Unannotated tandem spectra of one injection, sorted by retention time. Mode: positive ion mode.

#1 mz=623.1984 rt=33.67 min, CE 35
{(188.984,3%) (207.010,4%) (237.064,7%) (238.096,2%) (255.064,100%) (256.110,47%) (416.700,5%) (417.845,10%)}

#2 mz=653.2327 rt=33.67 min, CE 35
{(189.054,41%) (205.983,8%) (207.054,100%) (208.161,3%) (634.961,3%)}

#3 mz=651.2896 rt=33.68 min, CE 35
{(189.119,45%) (207.034,100%) (311.219,3%) (341.007,3%) (391.106,2%) (469.152,3%) (489.044,3%) (503.284,4%) (513.440,5%) (519.318,3%) (521.259,3%) (534.879,2%) (535.485,3%) (602.437,10%) (633.140,15%) (637.377,5%)}

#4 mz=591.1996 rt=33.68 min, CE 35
{(188.979,48%) (189.920,32%) (207.045,100%) (208.078,55%) (573.764,3%)}

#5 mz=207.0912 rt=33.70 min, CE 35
{(189.023,100%)}

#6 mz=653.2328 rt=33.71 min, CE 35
{(189.054,37%) (207.106,100%)}

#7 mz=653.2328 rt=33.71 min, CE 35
{(189.050,36%) (190.022,10%) (207.007,100%) (208.038,25%)}

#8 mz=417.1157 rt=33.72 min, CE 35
{(133.059,4%) (139.032,5%) (177.020,10%) (181.128,14%) (204.911,6%) (213.191,4%) (228.174,6%) (254.072,9%) (254.986,100%) (266.946,5%) (277.208,5%) (286.943,15%) (296.978,10%) (307.230,6%) (309.190,6%) (328.729,4%) (335.756,8%) (349.383,6%) (352.312,8%) (370.278,37%) (371.388,15%) (373.185,5%) (381.168,9%) (389.326,4%) (390.293,5%) (398.759,49%) (399.369,51%) (406.670,5%) (407.764,23%)}

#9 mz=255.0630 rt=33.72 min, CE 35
{(88.958,3%) (120.909,30%) (135.010,3%) (138.947,8%) (209.105,4%) (236.990,100%)}

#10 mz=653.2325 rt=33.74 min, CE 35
{(188.950,42%) (207.103,100%)}

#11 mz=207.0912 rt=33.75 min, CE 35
{(189.003,100%)}

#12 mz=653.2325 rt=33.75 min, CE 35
{(188.965,44%) (190.018,8%) (207.029,100%) (208.116,18%)}

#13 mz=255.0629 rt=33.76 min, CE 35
{(88.925,3%) (120.891,31%) (135.002,2%) (138.937,7%) (209.077,4%) (236.989,100%)}

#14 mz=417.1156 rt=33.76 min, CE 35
{(165.863,12%) (186.861,8%) (188.133,9%) (199.038,10%) (211.033,9%) (234.956,10%) (248.840,13%) (254.185,7%) (255.180,100%) (268.878,11%) (284.029,10%) (289.038,6%) (295.155,10%) (311.212,10%) (313.093,11%) (315.160,48%) (333.151,12%) (336.694,19%) (344.993,9%) (355.248,20%) (359.275,11%) (361.293,10%) (362.986,17%) (370.451,34%) (371.210,11%) (372.375,22%) (373.434,17%) (376.390,11%) (379.229,16%) (381.289,12%) (387.419,14%) (394.725,17%) (399.035,99%) (404.885,7%) (407.814,60%) (408.980,18%)}

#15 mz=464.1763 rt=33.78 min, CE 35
{(144.939,5%) (159.023,3%) (162.819,15%) (266.908,2%) (270.969,3%) (288.078,4%) (302.904,6%) (320.365,25%) (321.011,88%) (338.914,100%) (356.118,3%) (383.236,3%) (446.679,8%)}

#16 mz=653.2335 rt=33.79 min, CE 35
{(188.980,34%) (190.055,6%) (207.013,100%) (208.082,22%)}

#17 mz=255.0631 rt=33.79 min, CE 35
{(88.912,2%) (120.923,30%) (135.022,3%) (138.949,8%) (209.087,4%) (236.997,100%)}

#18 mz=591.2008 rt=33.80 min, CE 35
{(189.029,42%) (207.082,100%) (525.892,2%) (573.322,3%)}

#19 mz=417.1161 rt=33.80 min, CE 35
{(149.890,11%) (180.839,23%) (223.178,11%) (225.925,16%) (241.279,15%) (251.162,91%) (255.143,75%) (287.086,44%) (295.144,32%) (297.036,11%) (299.087,11%) (312.734,7%) (315.157,14%) (323.341,15%) (326.161,46%) (327.167,31%) (352.250,10%) (357.044,12%) (361.404,19%) (364.068,10%) (370.324,15%) (371.291,71%) (375.144,15%) (381.137,22%) (393.063,36%) (396.821,22%) (398.657,100%) (399.371,100%) (407.447,47%) (408.211,56%)}

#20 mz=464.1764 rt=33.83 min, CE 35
{(144.919,7%) (162.957,21%) (253.102,2%) (266.733,2%) (270.932,4%) (284.851,3%) (302.774,8%) (320.199,14%) (320.954,98%) (338.945,100%) (356.225,4%) (428.759,4%) (446.458,7%)}

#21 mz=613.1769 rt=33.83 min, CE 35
{(451.299,5%) (475.169,7%) (559.166,6%) (569.373,2%) (577.191,48%) (595.245,100%)}

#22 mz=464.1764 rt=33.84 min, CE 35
{(144.918,4%) (159.024,3%) (162.918,19%) (163.901,2%) (270.881,4%) (285.096,2%) (289.191,3%) (302.849,12%) (320.142,4%) (320.841,97%) (321.921,32%) (338.867,100%) (339.979,25%) (355.895,2%) (428.895,3%) (446.253,3%) (447.095,6%)}

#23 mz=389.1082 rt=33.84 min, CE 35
{(203.066,8%) (221.172,25%) (246.913,12%) (259.217,7%) (264.269,7%) (267.241,8%) (280.992,14%) (300.968,21%) (306.868,17%) (314.984,17%) (317.232,7%) (345.278,20%) (353.393,25%) (362.189,7%) (371.223,100%) (375.814,16%) (380.036,29%)}

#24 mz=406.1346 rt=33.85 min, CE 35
{(132.953,5%) (165.013,26%) (183.045,3%) (188.924,32%) (206.998,63%) (231.035,17%) (248.060,9%) (249.143,57%) (266.098,12%) (317.111,6%) (335.072,18%) (353.024,100%) (371.113,4%) (388.279,3%) (388.904,6%) (397.087,3%)}

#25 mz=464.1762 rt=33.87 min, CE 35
{(144.958,8%) (159.015,2%) (162.885,17%) (253.043,2%) (266.862,3%) (284.985,2%) (302.883,8%) (320.272,21%) (320.998,100%) (338.882,88%) (356.168,4%) (383.070,3%) (428.985,2%) (446.657,6%)}

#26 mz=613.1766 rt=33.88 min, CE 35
{(475.308,3%) (493.264,3%) (559.290,4%) (577.261,54%) (595.157,100%)}

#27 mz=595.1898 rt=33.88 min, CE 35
{(189.037,24%) (207.099,42%) (379.215,2%) (409.184,3%) (439.058,2%) (457.234,45%) (475.242,13%) (481.299,5%) (499.272,5%) (511.256,13%) (523.221,5%) (529.164,13%) (541.229,9%) (559.224,30%) (577.289,100%)}

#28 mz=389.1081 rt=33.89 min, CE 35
{(143.021,5%) (160.837,4%) (171.008,5%) (197.050,6%) (205.219,5%) (207.127,4%) (209.155,4%) (211.147,10%) (227.177,5%) (231.113,13%) (263.119,8%) (267.126,26%) (271.173,9%) (275.769,4%) (281.182,8%) (283.269,6%) (296.970,5%) (299.004,5%) (307.064,10%) (311.137,7%) (313.137,5%) (324.678,7%) (327.181,3%) (334.257,5%) (343.142,9%) (345.087,14%) (353.126,46%) (355.774,5%) (361.042,8%) (371.303,100%) (380.136,47%)}

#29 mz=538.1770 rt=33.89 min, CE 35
{(165.098,16%) (181.013,7%) (189.021,13%) (207.159,51%) (218.950,15%) (231.028,31%) (236.995,29%) (243.136,18%) (249.060,55%) (261.034,29%) (279.289,8%) (284.994,39%) (302.998,29%) (317.301,9%) (321.113,7%) (327.109,19%) (345.062,92%) (352.949,100%) (358.886,11%) (363.074,36%) (377.063,9%) (380.999,25%) (388.080,9%) (388.951,37%) (394.941,12%) (398.265,14%) (406.148,30%) (412.971,13%) (431.196,21%) (437.344,7%) (449.175,27%) (467.199,24%) (484.919,57%) (502.000,8%) (520.371,29%) (529.900,6%)}

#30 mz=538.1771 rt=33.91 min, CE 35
{(165.112,5%) (181.130,6%) (188.933,10%) (206.964,50%) (219.105,9%) (223.040,9%) (231.094,25%) (237.050,18%) (243.052,5%) (249.128,35%) (261.080,48%) (273.232,7%) (285.072,32%) (301.159,5%) (302.960,23%) (320.968,7%) (327.080,15%) (335.163,7%) (345.147,100%) (353.072,71%) (359.059,15%) (363.122,27%) (377.147,10%) (380.983,20%) (389.044,15%) (398.034,12%) (406.129,18%) (412.822,11%) (419.158,9%) (431.071,10%) (436.865,10%) (449.262,15%) (484.979,38%) (502.392,6%) (519.433,6%) (525.722,6%)}

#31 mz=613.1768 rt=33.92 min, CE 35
{(311.186,4%) (451.173,3%) (475.179,5%) (527.743,3%) (559.212,9%) (577.294,59%) (595.286,100%)}

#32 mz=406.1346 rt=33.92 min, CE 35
{(132.988,5%) (165.011,27%) (182.964,2%) (189.005,33%) (207.081,70%) (212.090,2%) (230.994,17%) (248.013,12%) (249.109,65%) (266.084,13%) (317.021,5%) (335.144,24%) (352.992,100%) (361.134,3%) (371.013,4%) (387.160,4%) (389.179,3%)}

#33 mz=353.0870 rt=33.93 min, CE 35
{(203.026,6%) (204.995,3%) (207.071,5%) (221.155,3%) (231.081,41%) (249.153,100%) (267.077,6%) (291.124,5%) (317.141,2%) (335.078,30%)}

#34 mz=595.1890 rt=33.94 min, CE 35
{(189.068,18%) (207.104,33%) (433.239,2%) (457.204,31%) (475.137,11%) (481.194,4%) (499.257,6%) (511.181,9%) (523.359,6%) (529.126,15%) (541.191,6%) (559.268,24%) (577.265,100%)}

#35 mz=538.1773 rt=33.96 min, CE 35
{(165.033,7%) (177.039,12%) (189.047,13%) (205.111,5%) (207.110,33%) (219.003,6%) (231.058,15%) (237.081,24%) (243.157,10%) (249.076,37%) (261.019,33%) (272.714,8%) (285.047,26%) (303.032,32%) (313.099,6%) (317.147,5%) (327.176,31%) (335.034,18%) (345.151,100%) (353.107,71%) (358.941,17%) (361.306,11%) (363.060,38%) (380.867,28%) (388.451,9%) (389.120,8%) (405.491,6%) (406.193,22%) (413.010,7%) (437.292,5%) (449.204,25%) (467.163,16%) (484.906,40%) (502.549,7%) (519.193,10%) (520.683,8%)}

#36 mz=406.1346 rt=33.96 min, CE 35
{(132.929,6%) (165.045,27%) (188.902,29%) (207.034,76%) (230.164,5%) (231.118,20%) (248.032,12%) (249.163,87%) (266.065,13%) (317.042,4%) (335.078,17%) (353.039,100%) (371.023,5%) (387.265,2%) (388.728,6%)}

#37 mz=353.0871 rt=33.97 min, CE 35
{(203.106,7%) (204.982,3%) (207.112,6%) (221.090,4%) (231.038,39%) (249.046,100%) (267.135,6%) (291.114,5%) (335.082,33%)}

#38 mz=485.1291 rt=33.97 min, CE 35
{(206.937,2%) (309.133,100%) (323.268,10%) (336.310,6%) (353.105,2%) (369.276,2%) (387.665,2%) (401.339,6%) (420.839,5%) (449.413,8%) (464.747,3%) (466.381,23%) (467.413,47%)}

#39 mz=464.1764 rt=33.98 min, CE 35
{(144.910,7%) (159.067,3%) (162.870,19%) (163.978,4%) (249.927,2%) (252.975,4%) (266.743,3%) (270.872,3%) (284.880,4%) (288.283,3%) (303.043,8%) (304.073,2%) (320.237,13%) (320.922,100%) (322.038,27%) (333.246,4%) (338.851,87%) (339.955,27%) (357.046,2%) (428.654,4%) (446.497,8%) (447.291,11%)}

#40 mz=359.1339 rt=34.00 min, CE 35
{(101.983,4%) (152.975,16%) (181.002,17%) (193.002,3%) (197.067,3%) (205.005,3%) (222.259,3%) (237.246,2%) (256.989,4%) (269.109,3%) (281.134,3%) (297.284,4%) (313.119,42%) (314.789,8%) (323.107,13%) (329.088,5%) (341.152,100%)}

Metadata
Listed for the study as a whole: Petroselinum crispum, blank sample
Acquired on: LTQ-FT (Thermo Fisher Scientific)
Sample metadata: tissue: root; cultivar: Paramount; treatment: cultivation shelf grown, 15N labeled; organism: Petroselinum crispum
Data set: LC-MS analysis of parsley
